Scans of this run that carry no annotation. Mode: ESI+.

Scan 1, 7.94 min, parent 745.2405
205.084[491]
223.092[291]
249.159[468]
251.088[718]
269.100[268]
277.158[225]
278.131[405]
295.171[202]
296.168[281]
358.204[210]
625.454[238]
663.494[245]
664.489[235]
684.442[220]
685.474[999]
686.475[632]
687.478[468]
709.377[266]

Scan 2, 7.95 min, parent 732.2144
243.153[500]
260.165[560]
270.142[642]
289.168[467]
294.137[494]
306.167[647]
328.152[647]
346.165[483]
552.399[477]
612.416[477]
670.418[999]
671.460[521]
728.487[763]
728.502[724]
728.990[938]
730.026[505]
730.446[604]
730.507[614]

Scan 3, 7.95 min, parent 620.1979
133.070[520]
135.082[551]
186.117[520]
212.904[520]
219.178[999]
228.138[489]
235.129[500]
246.141[614]
253.318[666]
290.095[593]
293.161[468]
309.326[468]
323.200[562]
335.159[489]
345.194[541]
569.321[562]
603.600[707]
618.390[478]

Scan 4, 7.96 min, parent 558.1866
162.126[150]
163.114[195]
190.123[232]
234.115[159]
236.127[511]
252.126[126]
254.136[284]
276.122[156]
303.156[126]
305.172[228]
334.127[231]
336.145[127]
388.243[441]
446.249[999]
447.254[300]
448.268[294]
500.370[373]
501.363[137]

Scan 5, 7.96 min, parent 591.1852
134.131[173]
156.103[154]
163.069[145]
218.034[154]
228.132[145]
276.321[186]
350.132[186]
367.139[196]
396.689[167]
461.251[241]
463.068[164]
478.314[154]
479.263[999]
480.264[212]
481.270[170]
495.104[145]
589.400[225]
589.508[196]

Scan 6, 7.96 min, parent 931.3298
153.053[54]
365.195[117]
477.318[999]
478.322[269]
479.327[65]

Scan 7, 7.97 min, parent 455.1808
111.081[42]
120.105[60]
125.057[44]
125.152[49]
144.816[40]
146.060[49]
149.087[44]
150.172[50]
153.055[999]
153.081[49]
154.057[188]
155.058[92]
171.067[131]
184.903[59]
203.179[46]
272.178[57]
385.101[42]
429.155[42]

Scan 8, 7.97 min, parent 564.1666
161.060[175]
179.071[447]
197.082[999]
198.085[135]
239.090[228]
255.140[207]
331.189[145]
388.241[133]
392.216[139]
449.269[251]
451.224[150]
500.378[164]
501.368[301]
502.369[154]
503.335[440]
504.335[239]
561.393[860]
562.388[351]

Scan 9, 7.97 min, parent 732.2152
215.140[443]
233.153[422]
242.150[577]
260.163[505]
288.151[412]
304.146[613]
306.164[942]
477.323[484]
560.325[587]
612.425[618]
670.417[577]
672.432[999]
728.499[772]
729.003[422]
729.498[417]
730.015[412]
730.443[741]
730.509[422]

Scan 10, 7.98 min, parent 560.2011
163.111[322]
179.069[243]
190.122[387]
197.082[705]
208.133[243]
236.129[678]
254.139[529]
305.172[292]
388.244[735]
389.246[216]
446.251[274]
448.263[361]
449.270[216]
451.229[189]
498.353[181]
500.371[999]
501.369[488]
558.372[786]

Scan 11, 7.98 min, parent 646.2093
188.139[284]
205.085[281]
216.136[298]
223.096[413]
234.147[222]
244.133[255]
262.146[359]
280.153[575]
284.148[190]
298.167[222]
302.135[257]
414.259[410]
474.281[520]
534.304[240]
586.407[999]
587.406[367]
590.402[263]
644.407[414]

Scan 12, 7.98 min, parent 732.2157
163.110[741]
200.141[550]
204.145[500]
214.165[646]
242.121[466]
243.156[567]
294.121[500]
306.166[589]
348.176[466]
361.206[466]
391.281[483]
500.299[982]
556.327[516]
560.313[522]
670.447[539]
671.457[488]
672.442[999]
673.443[567]

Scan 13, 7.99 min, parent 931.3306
153.055[123]
171.064[118]
365.191[96]
417.298[47]
477.318[999]
478.321[379]
479.322[106]

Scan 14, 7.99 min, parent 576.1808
106.067[374]
107.071[328]
122.097[999]
123.096[381]
205.153[366]
215.091[351]
240.960[404]
306.132[404]
401.233[442]
423.230[343]
510.856[351]
521.309[328]
549.621[335]
562.031[396]
573.312[335]
573.390[534]
574.361[351]
576.188[488]

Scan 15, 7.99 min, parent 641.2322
121.016[198]
207.142[162]
232.135[293]
244.129[177]
278.135[207]
303.151[162]
317.184[242]
320.142[255]
359.265[173]
365.190[150]
366.186[196]
391.313[158]
428.184[141]
474.288[181]
477.319[999]
478.319[400]
584.384[236]
639.428[194]

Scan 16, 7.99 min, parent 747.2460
205.081[361]
223.093[157]
233.082[180]
251.089[627]
277.150[316]
331.143[163]
478.313[168]
575.377[320]
631.429[219]
685.469[202]
687.477[157]
693.351[331]
709.375[999]
710.380[275]
711.397[327]
743.479[153]
744.552[239]
745.499[223]

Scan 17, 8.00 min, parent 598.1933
142.099[422]
147.089[464]
158.968[999]
184.890[494]
194.081[494]
261.138[484]
298.027[484]
316.058[824]
318.061[443]
347.228[453]
359.880[515]
368.364[515]
371.181[494]
459.303[505]
489.227[443]
554.372[474]
595.704[453]
596.388[649]

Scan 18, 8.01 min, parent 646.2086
131.085[541]
135.083[391]
153.054[431]
188.144[565]
189.113[352]
235.128[517]
244.132[399]
262.140[837]
307.184[356]
414.259[632]
477.315[576]
535.313[387]
584.393[348]
586.403[999]
588.418[379]
589.379[383]
642.907[367]
644.410[604]

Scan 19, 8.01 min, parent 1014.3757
236.127[65]
388.245[80]
448.261[55]
449.268[45]
477.315[135]
478.320[52]
499.355[41]
500.369[74]
558.375[139]
559.372[66]
560.390[999]
561.394[354]
562.396[79]
563.350[81]

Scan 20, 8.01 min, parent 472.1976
97.068[101]
107.050[125]
116.056[148]
118.063[72]
125.059[491]
126.063[123]
128.148[72]
135.044[240]
135.077[76]
136.053[82]
137.065[71]
153.055[999]
154.059[227]
162.049[78]
171.067[526]
172.115[770]
173.116[140]
301.079[79]

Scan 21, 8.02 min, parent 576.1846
107.086[489]
121.889[550]
122.099[856]
147.081[397]
211.102[387]
234.952[509]
346.797[387]
364.383[540]
373.708[408]
478.322[408]
517.368[438]
532.340[479]
536.301[438]
540.263[601]
573.440[999]
573.922[448]
574.422[754]
574.475[500]

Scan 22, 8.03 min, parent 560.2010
162.128[264]
163.111[381]
179.069[198]
181.120[195]
190.123[366]
208.134[160]
216.097[232]
236.129[999]
237.133[181]
254.142[209]
305.173[177]
336.140[161]
388.242[555]
389.244[142]
448.266[835]
449.268[135]
500.369[800]
501.373[189]

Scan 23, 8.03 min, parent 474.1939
107.048[87]
116.054[61]
125.059[209]
135.044[121]
153.055[999]
171.065[391]
172.116[99]
173.118[79]
305.171[150]
362.231[95]
365.193[393]
417.295[243]

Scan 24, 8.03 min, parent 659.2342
223.144[340]
224.150[176]
269.149[999]
273.117[174]
333.141[577]
334.131[377]
381.268[318]
404.263[189]
417.268[531]
418.270[273]
463.270[240]
465.327[246]
487.314[191]
547.330[494]
577.452[174]
599.438[429]
600.439[283]
657.449[267]

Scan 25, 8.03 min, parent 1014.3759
236.127[81]
388.248[41]
391.277[55]
392.284[53]
448.267[126]
477.314[137]
500.368[83]
501.359[47]
558.374[55]
560.392[999]
561.393[438]
562.394[104]
563.352[135]

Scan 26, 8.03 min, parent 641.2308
121.008[105]
153.057[122]
171.065[115]
205.169[134]
214.121[191]
242.116[97]
283.260[159]
305.167[121]
317.184[240]
365.190[189]
366.192[123]
388.244[128]
477.319[999]
478.322[364]
479.326[132]
529.315[129]
584.389[173]
639.427[101]

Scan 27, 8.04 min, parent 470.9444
112.041[101]
115.117[76]
116.053[354]
125.061[214]
128.105[79]
136.051[84]
141.985[81]
150.094[93]
153.055[234]
154.117[74]
156.108[82]
171.062[92]
172.115[999]
173.118[144]
250.105[127]
360.217[99]
362.231[523]
442.160[84]

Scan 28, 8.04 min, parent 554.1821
190.122[78]
206.120[86]
216.105[68]
234.107[70]
236.128[182]
255.234[69]
279.154[113]
290.043[149]
391.282[999]
392.285[249]
393.307[65]
402.165[86]
498.344[67]
545.828[65]
551.322[73]
551.468[67]
551.629[86]
552.390[74]

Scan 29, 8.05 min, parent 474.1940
97.030[125]
97.065[84]
107.047[132]
116.054[353]
125.060[389]
135.042[322]
153.055[846]
171.065[460]
172.115[559]
174.108[107]
250.105[112]
253.068[100]
305.169[103]
360.220[199]
362.228[999]
363.232[334]
365.194[750]
417.295[145]

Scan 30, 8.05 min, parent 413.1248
137.107[228]
171.003[450]
172.018[280]
189.014[888]
255.791[321]
283.258[257]
293.052[164]
301.139[999]
301.303[88]
371.162[240]
386.422[210]
408.336[53]
411.297[117]
411.326[205]

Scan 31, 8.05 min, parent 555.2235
163.004[74]
190.121[108]
206.104[72]
234.108[86]
236.132[122]
245.856[77]
279.154[146]
290.042[95]
331.170[85]
332.167[135]
391.281[999]
392.282[291]
402.162[75]
443.287[187]
498.352[89]
508.787[86]
552.364[107]
553.377[955]

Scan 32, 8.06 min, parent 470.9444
116.051[288]
128.143[130]
129.985[104]
136.051[104]
136.115[266]
150.091[150]
164.101[146]
171.064[106]
172.115[618]
174.107[162]
208.073[100]
210.108[264]
248.082[166]
250.110[202]
360.215[248]
362.230[999]
397.355[102]
469.173[104]

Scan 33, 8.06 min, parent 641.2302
121.011[164]
131.048[183]
223.148[150]
270.162[146]
271.171[173]
278.136[180]
300.123[176]
317.178[148]
365.186[204]
469.309[139]
472.256[169]
477.316[999]
478.321[444]
582.435[141]
584.389[470]
585.401[150]
639.411[171]
639.420[139]

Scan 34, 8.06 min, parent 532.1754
99.000[618]
107.967[603]
140.143[809]
155.147[793]
168.099[603]
169.024[666]
221.157[618]
226.134[745]
233.888[618]
271.147[634]
333.189[618]
392.269[698]
425.242[650]
461.296[666]
466.238[714]
495.304[650]
499.960[999]
529.240[825]

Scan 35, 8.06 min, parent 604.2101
130.159[505]
151.125[682]
220.167[564]
250.153[611]
311.306[505]
365.219[517]
381.164[529]
382.189[564]
390.221[564]
397.117[517]
426.067[588]
474.335[564]
477.321[529]
503.331[505]
503.351[976]
532.882[505]
601.463[999]
602.451[646]

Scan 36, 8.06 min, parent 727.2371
172.125[401]
182.185[393]
184.887[575]
321.206[424]
334.219[416]
337.117[416]
338.336[439]
361.217[560]
362.211[477]
385.179[393]
388.242[991]
389.244[795]
413.266[999]
477.301[469]
495.329[469]
659.460[553]
671.453[446]
685.429[787]

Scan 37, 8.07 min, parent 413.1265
107.897[91]
128.047[87]
129.164[67]
141.182[89]
142.997[62]
153.123[73]
162.975[93]
171.005[399]
189.017[584]
190.018[93]
191.015[73]
249.789[62]
301.142[999]
302.142[218]
303.155[69]
319.155[96]
320.176[77]
410.318[67]

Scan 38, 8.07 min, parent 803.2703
301.140[139]
413.267[999]
414.269[309]
415.270[46]

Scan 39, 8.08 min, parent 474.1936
116.054[388]
141.057[187]
153.053[276]
172.114[460]
173.120[562]
204.087[174]
215.065[167]
248.085[256]
249.065[266]
250.069[211]
305.127[937]
350.015[174]
361.195[443]
362.233[999]
363.232[249]
365.196[392]
457.360[167]
472.335[453]

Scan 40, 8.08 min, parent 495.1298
108.079[455]
155.065[444]
156.140[444]
157.062[533]
158.968[999]
170.999[455]
184.998[477]
195.957[466]
319.799[577]
357.149[577]
406.734[599]
413.269[500]
418.771[455]
489.707[500]
491.250[500]
492.393[466]
493.299[566]
493.334[522]

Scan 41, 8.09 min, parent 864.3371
149.027[48]
253.076[41]
362.229[87]
365.192[80]
413.264[107]
414.256[72]
441.906[40]
472.340[145]
473.338[103]
474.354[999]
475.357[336]
476.357[69]
477.109[47]
477.201[44]
477.317[627]
478.320[121]
495.302[53]
496.308[55]

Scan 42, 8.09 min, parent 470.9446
116.053[675]
117.054[191]
128.141[128]
136.111[126]
155.031[123]
172.113[999]
173.119[257]
174.114[133]
210.108[128]
210.127[123]
232.091[123]
234.034[199]
249.070[151]
305.127[267]
306.142[128]
360.219[204]
361.192[304]
362.227[302]

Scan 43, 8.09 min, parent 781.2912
189.012[77]
261.981[51]
279.154[55]
301.144[126]
309.135[50]
352.155[44]
374.678[52]
387.245[60]
391.280[459]
392.281[131]
393.296[721]
393.352[55]
394.305[169]
412.213[51]
413.264[999]
414.270[333]
415.262[57]
779.567[59]

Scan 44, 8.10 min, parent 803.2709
189.016[64]
301.142[200]
413.267[999]
414.270[332]
415.272[53]

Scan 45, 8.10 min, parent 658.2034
150.128[228]
200.144[209]
201.126[406]
228.138[459]
246.147[742]
256.133[250]
274.143[664]
275.144[207]
292.154[714]
293.158[191]
310.161[354]
314.135[329]
374.160[402]
426.263[355]
486.279[575]
546.300[430]
598.409[999]
599.410[338]

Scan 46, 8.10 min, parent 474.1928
116.053[592]
153.053[160]
154.063[169]
171.065[235]
172.115[999]
173.121[160]
174.108[202]
176.141[160]
238.145[187]
248.093[214]
249.074[160]
253.069[190]
305.133[202]
362.191[275]
362.229[205]
365.194[420]
472.331[223]
472.341[281]

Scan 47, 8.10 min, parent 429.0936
125.130[494]
158.956[451]
164.986[580]
178.999[999]
180.139[494]
180.987[601]
187.963[419]
196.971[494]
196.995[505]
203.024[559]
215.007[494]
248.962[419]
261.914[419]
269.015[526]
271.141[440]
311.293[913]
313.203[483]
427.301[634]

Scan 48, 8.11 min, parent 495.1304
104.049[981]
134.999[672]
158.966[727]
173.119[745]
175.112[999]
182.100[727]
193.080[745]
205.113[781]
208.882[745]
212.806[872]
228.097[691]
259.988[727]
308.263[836]
354.820[727]
370.392[672]
413.279[672]
429.296[854]
491.211[727]

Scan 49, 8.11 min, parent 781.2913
189.015[46]
279.158[50]
301.141[145]
391.282[999]
392.284[178]
393.286[66]
413.266[936]
414.268[297]

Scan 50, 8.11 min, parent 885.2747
172.110[206]
193.114[124]
220.972[153]
227.958[124]
243.945[145]
301.127[134]
314.183[132]
331.120[150]
391.269[137]
391.908[127]
410.467[177]
413.259[203]
414.272[372]
473.096[417]
495.300[999]
496.307[161]
543.197[158]
882.596[171]

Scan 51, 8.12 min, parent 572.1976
174.126[201]
175.113[369]
202.122[713]
203.126[125]
220.133[281]
230.117[197]
248.129[999]
249.130[139]
266.138[767]
288.120[216]
317.171[174]
348.145[220]
400.245[593]
401.248[269]
460.265[739]
461.271[219]
512.369[655]
513.376[214]

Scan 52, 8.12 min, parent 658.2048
201.126[480]
219.138[311]
228.138[697]
229.123[308]
246.147[742]
256.135[269]
274.142[641]
292.153[969]
293.159[373]
314.136[311]
374.154[415]
426.264[263]
486.280[694]
538.382[285]
546.299[559]
547.304[276]
598.408[999]
599.412[435]

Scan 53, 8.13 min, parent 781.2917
171.002[42]
279.156[60]
301.141[98]
302.144[53]
391.281[738]
392.284[265]
413.266[999]
414.270[243]
415.275[78]

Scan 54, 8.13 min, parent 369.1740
99.044[701]
100.044[72]
100.872[57]
109.027[51]
118.007[51]
125.856[40]
127.040[999]
128.038[121]
145.043[76]
181.000[60]
184.887[53]
268.258[44]
324.317[53]
367.215[40]

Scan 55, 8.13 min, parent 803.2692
128.042[397]
158.963[298]
220.132[354]
226.945[539]
235.966[354]
252.865[376]
256.291[340]
307.135[298]
369.147[319]
371.192[298]
391.226[376]
413.263[999]
414.265[886]
546.289[503]
572.376[496]
629.404[354]
687.112[404]
801.521[453]

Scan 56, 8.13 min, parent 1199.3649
200.956[404]
219.169[999]
220.188[338]
226.952[360]
266.127[676]
326.327[389]
335.392[360]
425.132[367]
442.877[367]
447.921[338]
459.123[338]
497.849[338]
572.395[492]
619.284[353]
649.448[367]
921.575[411]
922.584[316]
1143.743[308]

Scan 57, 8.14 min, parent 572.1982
147.117[119]
174.127[159]
175.112[382]
202.123[874]
220.131[190]
230.117[228]
248.128[999]
249.131[128]
266.139[458]
288.121[305]
317.172[161]
348.141[227]
400.244[687]
401.250[183]
460.267[817]
461.272[175]
512.370[692]
513.372[191]

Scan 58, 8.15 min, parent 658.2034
201.131[229]
218.155[224]
228.139[703]
247.146[278]
256.132[271]
274.143[474]
292.153[999]
310.163[326]
314.129[229]
374.152[372]
426.258[310]
486.285[645]
538.382[268]
539.404[386]
546.304[430]
572.389[231]
598.406[722]
599.408[474]

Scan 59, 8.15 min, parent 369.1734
99.044[931]
99.086[51]
100.048[110]
107.967[137]
127.041[999]
128.042[166]
128.956[116]
184.891[172]
207.030[101]
234.763[143]
252.185[158]
283.268[128]
312.301[83]
327.925[89]
336.165[48]
367.219[56]
367.325[51]

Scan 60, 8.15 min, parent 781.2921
107.967[90]
186.772[77]
254.256[91]
301.145[153]
302.150[197]
357.142[80]
391.278[657]
392.283[337]
393.288[91]
406.216[77]
413.199[102]
413.265[999]
414.265[422]
495.232[88]
607.381[79]
752.009[82]
777.544[87]
779.556[125]

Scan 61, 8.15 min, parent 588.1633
147.084[517]
148.111[494]
165.839[529]
166.131[552]
184.893[635]
190.122[435]
207.830[681]
216.926[999]
293.188[540]
391.273[811]
392.285[482]
450.275[458]
476.262[458]
487.367[505]
547.984[517]
555.341[823]
586.376[681]
586.415[529]

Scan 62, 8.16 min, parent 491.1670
119.051[226]
149.063[226]
167.069[999]
168.071[230]
176.150[276]
194.125[240]
202.126[384]
215.164[235]
227.144[235]
264.112[212]
374.248[217]
375.235[307]
377.240[217]
379.212[344]
417.248[217]
431.315[289]
488.360[330]
489.322[221]

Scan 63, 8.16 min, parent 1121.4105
117.998[44]
184.888[44]
226.956[43]
248.131[101]
249.132[72]
266.141[124]
290.747[45]
400.250[64]
460.261[103]
461.272[63]
471.104[58]
572.390[999]
573.391[394]
574.399[134]
575.394[42]
577.391[42]

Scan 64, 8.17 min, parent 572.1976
147.117[138]
174.127[216]
175.111[426]
202.122[739]
203.124[130]
220.133[250]
230.116[197]
248.127[999]
249.129[125]
266.138[524]
288.119[253]
348.142[145]
400.245[548]
401.244[134]
460.264[591]
461.271[227]
512.369[500]
513.375[128]

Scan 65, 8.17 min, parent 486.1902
244.096[88]
262.105[383]
263.105[48]
374.229[999]
375.234[372]
376.239[59]

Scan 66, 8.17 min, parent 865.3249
225.139[540]
249.201[500]
265.933[510]
265.955[510]
301.203[469]
337.861[489]
371.161[551]
379.071[459]
399.213[459]
405.278[653]
486.343[999]
492.468[479]
506.295[520]
610.392[591]
702.430[520]
755.518[459]
804.543[439]
814.857[459]

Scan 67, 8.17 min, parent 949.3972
374.229[105]
486.354[999]
487.358[302]
488.364[94]

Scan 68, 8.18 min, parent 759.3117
158.961[310]
184.135[175]
213.925[192]
231.160[172]
232.096[165]
232.141[246]
270.116[257]
287.100[192]
288.170[216]
293.178[452]
323.118[182]
391.283[648]
392.281[294]
487.351[175]
688.908[165]
693.452[186]
757.021[175]
757.509[999]

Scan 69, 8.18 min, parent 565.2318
107.049[135]
108.077[137]
158.963[172]
165.163[151]
199.134[124]
202.123[172]
248.127[129]
283.268[154]
302.048[533]
303.048[135]
304.043[318]
312.013[129]
343.842[137]
389.712[132]
414.169[215]
526.272[129]
562.396[186]
563.374[999]

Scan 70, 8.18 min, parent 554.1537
143.123[84]
155.070[91]
182.086[86]
185.079[89]
225.115[87]
298.292[91]
299.367[92]
337.247[150]
374.228[371]
375.241[142]
376.715[92]
378.695[86]
486.356[999]
487.360[315]
511.298[99]
512.284[94]
551.626[119]
552.631[125]

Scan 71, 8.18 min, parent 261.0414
206.095[645]
211.073[750]
220.118[562]
221.878[104]
234.117[999]
246.128[770]

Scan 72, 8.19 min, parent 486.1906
244.096[48]
262.104[249]
374.230[999]
375.231[210]
376.238[68]

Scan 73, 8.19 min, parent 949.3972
374.234[103]
486.355[999]
487.359[293]
488.358[43]

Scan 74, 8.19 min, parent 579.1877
107.967[415]
131.092[415]
193.089[451]
225.112[504]
255.238[407]
269.292[398]
295.187[513]
296.150[451]
367.352[495]
377.024[451]
408.268[522]
465.241[619]
467.254[716]
468.267[690]
523.308[566]
540.356[477]
576.392[999]
577.376[937]

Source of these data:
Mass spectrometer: maXis
Preparation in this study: Compounds diluted from 10 mM DMSO stock into methanol to 10 µM; Kinetex C18 column, 7 min water-acetonitrile gradient with 0.1% formic acid, Bruker maXis qTOF, positive ESI, data-dependent MS/MS.
Method: Bruker maXis qTOF, C18, positive ESI, data-dependent MS/MS
Extract: methanol
Run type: standard
Material: 2-(2-Methoxy-phenyl)-5-oxo-tetrahydro-furan-3-carboyl-lupinine
Study: Pretwick Phytochemical Library (NIH)
